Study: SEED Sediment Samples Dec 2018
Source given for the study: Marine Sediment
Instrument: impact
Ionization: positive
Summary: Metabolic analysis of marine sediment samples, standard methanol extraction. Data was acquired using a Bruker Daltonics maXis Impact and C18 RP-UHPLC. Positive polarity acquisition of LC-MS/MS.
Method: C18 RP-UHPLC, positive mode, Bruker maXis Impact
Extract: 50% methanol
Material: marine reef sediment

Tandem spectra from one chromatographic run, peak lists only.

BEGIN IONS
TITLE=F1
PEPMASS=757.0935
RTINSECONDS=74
136.0726 12
140.0692 5
644.0126 100
645.0117 15
END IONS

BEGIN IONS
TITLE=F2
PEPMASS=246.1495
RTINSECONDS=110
133.0610 36
134.0662 34
142.0720 50
151.0748 100
160.0812 97
183.0459 42
202.1030 100
209.1671 43
237.1446 71
246.1504 99
END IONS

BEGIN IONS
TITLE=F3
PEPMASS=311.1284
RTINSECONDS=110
249.1556 15
263.1069 6
265.1234 100
266.1289 20
283.1344 83
284.1365 10
293.1188 8
301.1426 59
302.1458 10
311.1266 19
END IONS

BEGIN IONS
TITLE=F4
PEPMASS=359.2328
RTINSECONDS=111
100.1131 7
237.1437 16
246.1488 100
247.1491 8
249.1590 16
265.1229 31
283.1314 32
301.1458 18
311.1278 11
329.1364 10
END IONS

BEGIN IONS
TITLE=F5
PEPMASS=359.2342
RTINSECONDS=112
100.1120 5
228.1408 5
237.1447 12
246.1487 100
247.1508 5
249.1575 15
265.1223 17
283.1332 20
301.1455 26
311.1266 7
END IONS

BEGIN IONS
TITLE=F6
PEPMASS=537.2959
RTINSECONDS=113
249.1565 13
265.1235 22
283.1343 13
301.1425 7
311.1283 100
312.1331 20
329.1381 62
330.1436 12
491.2918 16
492.2934 9
END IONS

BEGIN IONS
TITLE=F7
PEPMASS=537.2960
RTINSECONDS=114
249.1581 11
265.1249 19
266.1280 5
283.1332 15
301.1448 22
311.1265 100
312.1352 10
329.1386 64
330.1432 14
491.2851 20
END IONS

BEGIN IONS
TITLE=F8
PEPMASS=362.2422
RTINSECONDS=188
362.2420 100
END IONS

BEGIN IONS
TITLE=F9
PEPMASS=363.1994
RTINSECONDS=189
362.2419 24
363.1996 100
363.2428 6
END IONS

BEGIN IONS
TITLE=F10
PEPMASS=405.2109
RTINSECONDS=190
405.2102 100
END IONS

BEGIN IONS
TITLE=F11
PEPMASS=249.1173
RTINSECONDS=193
139.0516 42
145.0177 100
161.0649 65
163.0280 68
183.0778 50
189.0435 99
207.0538 72
227.1039 45
233.0685 100
249.1166 50
END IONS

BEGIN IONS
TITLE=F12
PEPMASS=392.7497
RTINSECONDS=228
73.0295 14
89.0603 84
90.0648 11
102.0677 17
124.0789 11
133.0852 100
177.1104 19
221.1394 15
391.1959 13
END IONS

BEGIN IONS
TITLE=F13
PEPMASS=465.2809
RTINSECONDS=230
89.0599 21
133.0844 12
210.1478 5
425.2246 4
428.2314 100
428.7318 85
429.2334 17
429.7353 5
444.1951 5
END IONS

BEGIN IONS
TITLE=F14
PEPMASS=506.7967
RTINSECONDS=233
89.0601 97
133.0840 91
177.1129 57
305.1581 73
349.1836 60
393.2109 100
437.2367 72
449.2417 55
450.2399 71
481.2580 59
END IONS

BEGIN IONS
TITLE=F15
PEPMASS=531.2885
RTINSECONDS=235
89.0603 5
349.1845 2
393.2105 3
437.2375 3
481.2596 4
493.2619 3
528.2815 8
528.7832 6
529.2795 2
531.2880 100
END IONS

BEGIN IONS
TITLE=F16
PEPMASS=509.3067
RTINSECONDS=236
80.0554 4
89.0600 23
133.0876 25
134.0892 4
145.0863 5
472.2559 100
472.7589 95
473.2590 34
473.7550 6
END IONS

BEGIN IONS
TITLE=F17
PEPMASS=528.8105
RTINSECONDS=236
89.0602 93
177.1096 45
349.1815 48
393.2169 71
437.2339 77
469.2455 42
472.2670 100
481.2615 76
493.2617 69
525.2913 75
END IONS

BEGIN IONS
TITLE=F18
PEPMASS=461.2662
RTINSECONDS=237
89.0603 100
90.0630 6
117.0931 6
124.0802 11
133.0857 80
144.0776 15
177.1128 61
221.1384 10
239.1492 6
359.2308 7
END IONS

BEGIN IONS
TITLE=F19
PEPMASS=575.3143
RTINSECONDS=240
89.0605 2
133.0858 3
393.2111 2
437.2366 3
481.2643 3
525.2882 2
572.3049 8
572.8075 4
573.3089 2
575.3141 100
END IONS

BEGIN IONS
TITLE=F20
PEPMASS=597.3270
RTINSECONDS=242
89.0604 3
133.0863 3
437.2350 2
481.2621 2
525.2870 2
537.2905 2
594.3191 7
594.8211 4
595.3192 2
597.3273 100
END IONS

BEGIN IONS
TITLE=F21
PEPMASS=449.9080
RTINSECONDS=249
89.0592 16
133.0865 24
233.0706 15
277.0981 24
361.1803 15
393.2078 20
405.2105 17
447.9024 38
448.2377 45
449.9074 100
END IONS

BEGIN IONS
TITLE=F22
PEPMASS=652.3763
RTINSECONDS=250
89.0594 100
133.0866 90
177.1124 62
393.2130 51
437.2368 27
525.2862 36
569.3170 36
581.3098 26
613.3466 36
625.3378 35
END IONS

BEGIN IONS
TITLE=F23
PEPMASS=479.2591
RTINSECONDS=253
133.0870 33
177.1107 19
277.0956 13
393.2135 12
405.2100 15
437.2357 29
449.2350 11
476.3193 15
477.2527 35
479.2580 100
END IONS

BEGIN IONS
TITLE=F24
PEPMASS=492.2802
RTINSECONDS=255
89.0605 100
133.0857 80
177.1128 66
233.0716 48
349.1847 30
393.2104 41
405.2087 43
437.2357 56
449.2388 29
481.2615 91
END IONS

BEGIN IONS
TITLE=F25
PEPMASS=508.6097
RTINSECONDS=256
89.0601 12
133.0869 13
177.1137 6
437.2355 5
449.2371 8
481.2635 10
493.2653 8
506.6023 22
506.9362 22
508.6094 100
END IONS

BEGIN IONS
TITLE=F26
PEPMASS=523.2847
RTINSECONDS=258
89.0607 12
133.0876 7
144.0767 4
177.1123 4
437.2386 5
481.2635 8
493.2643 5
521.2795 24
521.6171 10
523.2853 100
END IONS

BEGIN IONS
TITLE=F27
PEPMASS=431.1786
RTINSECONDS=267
124.9376 15
142.9476 1
185.1146 4
287.0635 13
288.0661 1
425.1599 1
431.1785 100
END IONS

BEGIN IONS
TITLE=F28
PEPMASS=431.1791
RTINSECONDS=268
124.9375 15
185.1147 5
287.0635 14
288.0675 1
431.1785 100
END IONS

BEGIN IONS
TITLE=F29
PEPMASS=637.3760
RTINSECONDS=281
634.3994 27
635.4051 8
637.3768 100
END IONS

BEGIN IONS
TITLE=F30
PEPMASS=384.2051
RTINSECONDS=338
95.0875 12
121.0268 10
133.0298 7
137.1329 16
148.0389 12
149.0234 100
150.0257 9
166.0500 35
284.1635 19
285.1691 9
END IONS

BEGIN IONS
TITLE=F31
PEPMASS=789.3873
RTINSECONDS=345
789.3847 100
END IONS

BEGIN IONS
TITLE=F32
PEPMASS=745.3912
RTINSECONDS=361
200.9535 2
745.3948 100
END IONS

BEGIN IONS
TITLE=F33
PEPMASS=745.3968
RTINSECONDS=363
134.0908 3
745.3956 100
END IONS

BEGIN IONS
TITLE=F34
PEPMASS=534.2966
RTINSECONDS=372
81.0705 21
137.1320 55
148.0392 26
149.0223 100
166.0501 34
284.1628 18
302.1735 37
448.2231 33
449.2200 14
534.2957 13
END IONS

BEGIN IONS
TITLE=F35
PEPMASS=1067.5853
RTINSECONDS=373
154.1584 7
302.1769 14
448.2306 7
602.3634 26
603.3629 8
748.4091 10
749.4106 8
766.4257 8
902.5361 8
1067.5839 100
END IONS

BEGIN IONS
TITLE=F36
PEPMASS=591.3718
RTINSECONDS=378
357.1514 10
419.2315 4
591.3742 100
END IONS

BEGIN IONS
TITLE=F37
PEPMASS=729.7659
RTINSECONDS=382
89.0604 6
261.1418 5
307.2663 13
308.2602 6
685.4062 8
686.0768 9
727.4252 6
728.0906 5
729.7640 100
END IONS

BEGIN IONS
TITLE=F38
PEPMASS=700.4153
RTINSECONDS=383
133.0859 9
245.2313 6
307.2650 29
357.1382 6
393.2201 5
427.2055 7
644.0090 9
656.3832 10
698.0668 8
700.4141 100
END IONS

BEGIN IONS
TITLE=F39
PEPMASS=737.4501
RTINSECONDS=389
89.0599 3
102.0650 2
133.0845 4
307.2646 10
671.4190 2
671.9183 2
734.4291 2
734.7676 2
735.0997 2
737.4464 100
END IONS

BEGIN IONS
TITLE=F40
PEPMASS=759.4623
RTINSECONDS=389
89.0598 2
133.0866 3
226.9522 2
307.2640 10
308.2686 3
693.4135 2
756.4619 2
757.4578 1
759.4619 100
END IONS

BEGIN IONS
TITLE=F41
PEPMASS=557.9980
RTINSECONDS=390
222.9532 7
307.2615 18
308.2682 9
537.2764 6
555.9882 7
557.9959 100
END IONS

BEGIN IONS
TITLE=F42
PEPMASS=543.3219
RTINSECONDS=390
123.1179 13
540.3192 20
541.3193 20
543.3222 100
END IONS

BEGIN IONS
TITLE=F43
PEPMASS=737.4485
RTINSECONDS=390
89.0606 2
133.0862 3
177.1120 2
307.2638 10
308.2682 2
734.0972 2
734.4345 7
734.7698 2
734.9403 2
737.4468 100
END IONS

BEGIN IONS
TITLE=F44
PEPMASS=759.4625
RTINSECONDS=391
89.0589 1
133.0860 4
177.1121 2
307.2635 11
308.2661 3
693.9194 1
756.4444 1
756.9535 1
757.9534 1
759.4603 100
END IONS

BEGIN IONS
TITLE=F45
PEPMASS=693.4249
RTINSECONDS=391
89.0608 3
133.0862 3
307.2630 11
308.2671 3
646.0515 3
690.0742 6
690.4089 15
690.7433 10
691.0803 5
693.4199 100
END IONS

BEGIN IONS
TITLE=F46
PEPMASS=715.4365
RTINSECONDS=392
89.0609 3
133.0869 4
177.1115 2
307.2630 12
308.2674 2
649.3997 2
649.9045 2
690.0812 2
712.4236 2
715.4340 100
END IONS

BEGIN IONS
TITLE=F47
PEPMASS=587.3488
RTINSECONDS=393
89.0598 6
133.0842 6
307.2629 12
308.2639 3
437.2337 4
543.6528 4
569.3035 3
585.3444 6
585.6685 4
587.3458 100
END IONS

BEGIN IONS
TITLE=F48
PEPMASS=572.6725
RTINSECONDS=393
89.0604 5
133.0848 6
177.1120 3
306.2142 4
307.2627 10
308.2675 4
525.2820 4
556.8174 4
570.6756 3
572.6716 100
END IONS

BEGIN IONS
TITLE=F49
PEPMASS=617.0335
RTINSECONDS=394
307.2629 12
393.9699 12
413.9767 11
415.9716 6
455.9894 11
475.9976 15
477.9892 18
540.0070 58
558.0160 16
617.0339 100
END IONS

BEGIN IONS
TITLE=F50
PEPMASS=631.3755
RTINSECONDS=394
89.0623 3
133.0858 8
307.2621 11
587.3448 6
587.6835 5
627.8768 5
628.3824 6
628.8729 3
629.3713 5
631.3739 100
END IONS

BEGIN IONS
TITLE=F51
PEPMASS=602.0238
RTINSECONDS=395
158.9607 5
200.9516 5
262.9210 5
307.2640 12
308.2647 6
371.1670 5
600.3579 8
602.0208 100
END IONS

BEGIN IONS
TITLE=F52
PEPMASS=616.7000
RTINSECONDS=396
269.9349 15
351.9610 18
393.9718 28
413.9783 18
455.9813 24
475.9932 23
477.9878 32
540.0038 100
558.0150 25
616.6979 76
END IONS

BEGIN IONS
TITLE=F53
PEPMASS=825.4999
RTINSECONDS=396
133.0854 6
226.9517 3
307.2654 10
822.4927 3
823.4791 8
825.5026 100
END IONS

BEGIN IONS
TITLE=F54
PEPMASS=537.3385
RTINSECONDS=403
200.9532 7
262.9211 5
343.2200 20
537.3389 100
END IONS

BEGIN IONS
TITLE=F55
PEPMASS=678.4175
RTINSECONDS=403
133.0877 2
177.1130 1
307.2623 5
308.2719 1
612.3796 5
612.8821 2
613.3782 1
675.9195 1
676.4113 1
678.4155 100
END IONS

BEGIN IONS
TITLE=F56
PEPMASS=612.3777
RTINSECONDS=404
89.0607 1
133.0868 1
307.2641 6
308.2661 1
546.3408 1
546.8412 1
555.3253 1
609.3636 1
609.8751 1
612.3770 100
END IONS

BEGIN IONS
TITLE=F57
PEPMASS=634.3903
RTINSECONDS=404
89.0623 1
133.0836 1
226.9512 1
307.2626 6
308.2699 1
568.3502 4
568.8513 3
569.3442 1
631.3715 1
634.3900 100
END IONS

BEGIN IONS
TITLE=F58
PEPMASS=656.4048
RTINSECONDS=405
89.0611 3
128.9536 1
133.0890 1
307.2632 8
308.2669 1
590.3654 6
590.8646 2
591.3714 2
654.3991 1
656.4020 100
END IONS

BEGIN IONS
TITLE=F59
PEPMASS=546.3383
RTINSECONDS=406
89.0613 1
95.0859 1
109.1019 2
161.1308 1
216.9208 2
307.2635 7
308.2684 2
543.8305 1
544.3190 2
546.3381 100
END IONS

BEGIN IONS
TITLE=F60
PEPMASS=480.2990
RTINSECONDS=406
96.0762 9
133.0862 14
140.0691 10
245.2263 10
307.2634 31
480.2997 100
END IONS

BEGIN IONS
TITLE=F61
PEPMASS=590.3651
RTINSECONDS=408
307.2638 8
308.2657 1
586.3951 2
587.4050 26
588.4062 3
590.3627 100
END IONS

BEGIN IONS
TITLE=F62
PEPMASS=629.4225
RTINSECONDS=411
89.0620 1
133.0851 1
158.9631 1
227.2002 11
228.2046 2
308.2598 1
629.4199 100
END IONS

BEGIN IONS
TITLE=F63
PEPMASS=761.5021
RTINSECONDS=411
216.9228 3
218.9177 1
226.9527 3
695.4310 2
761.5008 100
END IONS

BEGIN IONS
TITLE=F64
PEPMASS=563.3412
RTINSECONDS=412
89.0579 1
133.0847 1
227.2017 13
228.2046 2
307.2638 1
563.3409 100
END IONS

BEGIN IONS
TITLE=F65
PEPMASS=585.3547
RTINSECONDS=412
177.1172 1
227.2009 11
228.2041 2
519.3141 4
519.8138 3
520.3188 1
582.3447 2
585.3545 100
END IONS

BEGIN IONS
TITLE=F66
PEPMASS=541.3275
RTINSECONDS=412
89.0596 1
133.0844 1
227.2010 12
228.2047 2
333.1883 1
538.3179 1
541.3270 100
END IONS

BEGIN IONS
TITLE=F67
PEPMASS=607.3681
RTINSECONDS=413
200.9521 7
227.1994 10
497.2980 4
497.8051 5
519.3234 4
541.3282 31
541.8309 18
542.3298 5
542.8286 4
607.3687 100
END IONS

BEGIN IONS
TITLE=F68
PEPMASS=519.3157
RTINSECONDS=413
89.0598 1
133.0863 1
227.2010 13
228.2058 2
516.3041 1
519.3139 100
END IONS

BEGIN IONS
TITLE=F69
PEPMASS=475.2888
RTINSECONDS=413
89.0603 2
227.2010 27
228.2049 4
475.2883 100
END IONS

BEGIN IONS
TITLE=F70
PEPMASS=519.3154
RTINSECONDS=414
89.0583 1
133.0870 1
227.2010 17
228.2040 3
416.2183 1
453.2746 5
453.7757 3
462.2629 1
517.3570 1
519.3141 100
END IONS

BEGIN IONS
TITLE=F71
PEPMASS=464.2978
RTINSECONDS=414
227.2010 100
228.2042 19
333.1908 4
431.2607 4
END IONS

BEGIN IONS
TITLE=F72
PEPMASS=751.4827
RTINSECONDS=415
751.4827 100
751.8494 1
END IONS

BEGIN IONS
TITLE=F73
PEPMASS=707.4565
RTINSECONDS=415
707.4568 100
707.8121 1
707.9048 1
END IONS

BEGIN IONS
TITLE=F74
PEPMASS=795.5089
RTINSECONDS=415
227.2017 1
795.5089 100
END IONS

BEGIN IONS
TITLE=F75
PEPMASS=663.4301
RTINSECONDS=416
663.4308 100
663.7743 1
663.8647 1
END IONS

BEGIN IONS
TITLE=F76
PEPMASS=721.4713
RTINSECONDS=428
158.9652 3
200.9556 4
226.9478 4
307.2605 3
721.4688 100
END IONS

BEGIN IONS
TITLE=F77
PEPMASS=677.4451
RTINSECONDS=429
200.9549 9
216.9237 5
307.2624 4
675.4124 9
677.4465 100
END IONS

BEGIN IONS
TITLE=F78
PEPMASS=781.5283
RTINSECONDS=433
226.9467 1
738.7694 1
779.4590 1
781.5282 100
END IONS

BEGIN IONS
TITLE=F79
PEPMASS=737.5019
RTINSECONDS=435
147.1166 2
200.9539 2
226.9485 2
619.3978 2
694.4042 3
737.5032 100
END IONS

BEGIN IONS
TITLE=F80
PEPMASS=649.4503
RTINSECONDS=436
200.9519 1
612.3744 1
614.3534 1
625.7052 1
649.4496 100
END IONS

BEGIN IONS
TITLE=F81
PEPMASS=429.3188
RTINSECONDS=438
311.2958 18
312.2987 3
429.3194 100
END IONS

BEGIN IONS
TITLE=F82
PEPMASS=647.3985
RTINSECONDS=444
216.9247 2
447.2245 3
625.3633 10
625.7112 3
645.2943 2
645.4183 22
647.3973 100
END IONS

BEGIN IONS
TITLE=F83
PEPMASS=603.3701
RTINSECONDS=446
200.9534 3
307.2587 3
581.3488 5
581.6831 3
582.0170 2
601.3913 5
603.3708 100
END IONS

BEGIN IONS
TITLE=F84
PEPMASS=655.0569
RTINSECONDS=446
133.0924 6
307.2670 6
610.6931 12
611.0207 5
611.3654 12
611.6969 6
655.0562 100
END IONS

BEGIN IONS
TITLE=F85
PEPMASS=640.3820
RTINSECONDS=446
307.2608 6
596.0159 8
596.3575 8
640.3776 100
END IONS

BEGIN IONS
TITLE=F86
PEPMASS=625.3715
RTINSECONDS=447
477.9901 5
540.0051 12
622.0291 100
623.0314 27
625.3715 8
END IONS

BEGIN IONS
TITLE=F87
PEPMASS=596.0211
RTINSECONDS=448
109.0995 4
158.9638 4
200.9520 6
307.2658 4
525.2892 5
551.9911 6
563.3654 4
563.8624 3
565.8534 4
596.0183 100
END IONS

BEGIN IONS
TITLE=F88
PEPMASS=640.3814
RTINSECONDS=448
128.9543 12
200.9528 7
596.0164 28
596.3529 16
596.6913 6
640.3823 100
END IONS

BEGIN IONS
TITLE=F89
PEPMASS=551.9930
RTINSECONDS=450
216.9262 7
307.2686 6
308.2678 6
514.8162 6
515.3170 7
519.3323 8
519.8438 10
551.9922 100
END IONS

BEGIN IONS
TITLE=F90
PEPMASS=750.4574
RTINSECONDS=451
81.0720 1
128.9535 1
133.0859 2
216.9236 1
226.9512 2
307.2624 5
308.2693 3
490.2367 1
684.9117 1
750.4551 100
END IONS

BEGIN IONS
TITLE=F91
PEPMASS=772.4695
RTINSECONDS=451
158.9635 2
226.9522 3
307.2647 6
308.2660 1
706.4285 2
706.9268 1
707.4400 2
707.9275 1
753.4444 1
772.4684 100
END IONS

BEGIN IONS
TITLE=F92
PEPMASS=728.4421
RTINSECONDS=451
87.0454 1
95.0864 1
128.9552 1
133.0863 3
177.1122 1
307.2652 3
308.2634 3
724.7724 1
728.4418 100
END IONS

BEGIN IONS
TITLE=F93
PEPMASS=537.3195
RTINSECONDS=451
200.9504 18
537.3208 100
END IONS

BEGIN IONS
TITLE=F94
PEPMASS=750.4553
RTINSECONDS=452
133.0848 1
177.1092 1
216.9237 3
226.9530 2
307.2630 3
308.2646 2
684.4139 5
684.9117 2
685.9178 1
750.4546 100
END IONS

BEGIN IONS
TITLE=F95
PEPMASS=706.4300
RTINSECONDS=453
133.0873 1
158.9650 2
226.9544 1
307.2643 5
644.0006 2
670.3917 1
704.4153 1
706.4302 100
END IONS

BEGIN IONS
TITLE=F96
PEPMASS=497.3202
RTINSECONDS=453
90.9775 8
128.9523 6
158.9621 12
226.9504 7
497.3187 100
END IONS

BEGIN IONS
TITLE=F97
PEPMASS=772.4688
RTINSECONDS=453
133.0856 4
158.9642 5
226.9542 12
255.2319 15
307.2646 6
507.2698 4
706.4272 14
706.9232 10
707.4333 3
772.4684 100
END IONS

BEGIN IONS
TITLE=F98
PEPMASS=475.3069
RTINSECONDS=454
200.9543 9
473.3368 6
475.3067 100
END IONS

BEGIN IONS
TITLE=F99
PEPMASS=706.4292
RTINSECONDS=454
158.9614 2
226.9514 3
307.2630 4
436.8697 2
507.2730 3
640.3992 3
644.0120 2
703.4443 2
706.4302 100
END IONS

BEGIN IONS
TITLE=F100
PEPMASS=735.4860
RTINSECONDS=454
90.9784 1
200.9537 1
305.2480 1
507.2750 1
706.4308 3
706.9362 1
707.4235 1
732.4943 1
733.4380 1
735.4858 100
END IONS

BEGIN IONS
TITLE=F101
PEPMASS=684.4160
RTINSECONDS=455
95.0858 3
128.9547 2
218.9224 3
226.9515 4
255.2310 28
256.2353 3
307.2638 6
507.2732 4
681.0745 3
684.4158 100
END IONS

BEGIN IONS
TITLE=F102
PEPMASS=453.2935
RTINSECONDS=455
452.2650 5
453.2916 100
END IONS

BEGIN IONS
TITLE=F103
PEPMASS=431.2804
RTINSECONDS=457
90.9769 21
158.9652 20
226.9529 20
311.2988 24
431.2801 100
END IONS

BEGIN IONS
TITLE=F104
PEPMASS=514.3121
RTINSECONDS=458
128.9531 10
511.3633 69
512.3641 25
514.3105 100
END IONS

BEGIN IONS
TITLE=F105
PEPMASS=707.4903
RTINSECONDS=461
706.4307 1
706.9324 1
707.4915 100
END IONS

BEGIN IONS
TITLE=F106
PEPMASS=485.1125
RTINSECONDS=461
90.9745 6
485.1128 100
END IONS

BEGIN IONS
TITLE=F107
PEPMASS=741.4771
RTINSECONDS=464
200.9526 7
216.9212 7
226.9501 6
404.9146 4
713.4451 7
738.4565 27
738.9613 22
739.4611 8
739.9589 5
741.4775 100
END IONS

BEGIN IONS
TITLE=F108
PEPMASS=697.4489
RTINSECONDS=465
128.9546 3
133.0864 5
158.9632 3
218.9236 4
226.9509 4
283.2718 3
694.4305 27
694.9302 32
695.4306 18
697.4515 100
END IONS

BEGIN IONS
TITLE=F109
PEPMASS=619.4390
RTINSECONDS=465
351.9607 1
393.9709 3
413.9791 1
415.9734 2
455.9880 2
475.9955 3
477.9895 4
540.0066 11
558.0156 4
619.4393 100
END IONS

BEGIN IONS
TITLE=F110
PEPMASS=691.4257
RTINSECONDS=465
128.9528 1
158.9615 1
200.9529 2
216.9200 4
226.9560 4
283.2652 2
307.2679 2
620.4469 1
691.4235 100
END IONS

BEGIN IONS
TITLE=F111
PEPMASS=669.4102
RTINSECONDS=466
128.9527 1
133.0864 2
200.9544 2
307.2613 2
626.7043 1
667.3963 1
669.4113 100
END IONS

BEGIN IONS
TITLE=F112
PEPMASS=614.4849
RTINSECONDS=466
158.9637 29
200.9550 15
216.9267 32
307.2700 13
344.8845 14
567.6771 15
611.3681 77
611.7026 100
612.0325 52
612.3655 24
END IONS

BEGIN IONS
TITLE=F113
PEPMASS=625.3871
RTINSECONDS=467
477.9891 5
540.0067 14
622.0285 100
623.0303 26
625.3844 69
END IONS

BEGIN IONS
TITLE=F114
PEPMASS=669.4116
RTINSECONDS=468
158.9647 5
200.9508 12
216.9223 8
226.9523 5
336.9250 6
603.3742 33
603.8768 11
669.4099 100
END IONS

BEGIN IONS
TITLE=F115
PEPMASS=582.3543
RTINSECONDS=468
133.0873 5
307.2618 19
308.2651 9
580.3500 9
580.8488 7
582.3591 100
END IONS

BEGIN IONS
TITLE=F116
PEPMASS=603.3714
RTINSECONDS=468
128.9530 1
307.2649 2
603.3718 100
END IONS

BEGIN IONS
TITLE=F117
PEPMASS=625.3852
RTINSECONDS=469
477.9899 5
540.0065 13
622.0291 100
623.0308 30
625.3845 28
END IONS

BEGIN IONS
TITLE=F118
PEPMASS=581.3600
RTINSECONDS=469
133.0852 1
307.2628 2
581.3587 100
END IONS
